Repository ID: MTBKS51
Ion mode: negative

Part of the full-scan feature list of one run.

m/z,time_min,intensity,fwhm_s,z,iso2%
280.027,0.95,5.0e1,4,-,-
404.095,0.96,8.5e2,3,1,9
438.031,0.96,6.5e2,2,-,-
437.037,0.96,6.4e2,3,-,-
565.036,0.96,5.1e2,16,-,-
115.000,0.96,2.4e2,8,-,-
571.959,0.96,2.3e2,3,-,-
536.983,0.96,1.8e2,3,-,-
981.189,0.96,1.2e2,3,-,-
574.997,0.96,1.1e2,4,-,-
945.116,0.96,9.2e1,4,-,-
323.023,0.96,7.8e1,5,-,-
538.984,0.96,4.7e1,3,-,-
540.037,0.96,1.7e2,4,-,-
955.055,0.96,8.4e1,5,-,-
197.914,0.96,6.0e1,5,-,-
477.028,0.96,6.0e1,5,-,-
535.027,0.96,5.4e1,5,-,-
133.011,0.98,2.4e2,12,-,-
360.712,0.98,4.1e1,8,-,-
612.947,1.00,5.6e1,6,-,-
566.045,1.02,9.8e1,5,-,-
142.996,1.05,5.6e1,19,-,-
535.028,1.05,5.5e1,7,-,-
137.007,1.12,5.0e1,36,-,-
601.119,1.16,7.5e1,10,-,-
503.152,1.17,1.9e2,6,1,-
272.082,1.19,7.1e1,6,-,-
272.086,1.21,7.0e1,5,-,-
422.017,1.31,2.7e2,3,-,-
781.208,1.31,7.3e1,3,-,-
338.066,1.34,4.7e1,4,-,-
337.072,1.34,2.6e2,4,-,-
179.044,1.44,7.5e1,8,-,-
328.044,1.44,4.5e1,5,-,-
160.005,1.45,5.9e1,9,-,-
210.086,1.46,9.4e1,8,1,-
308.072,1.46,8.2e1,8,-,-
330.033,1.46,4.6e1,6,-,-
354.063,1.46,4.2e1,5,-,-
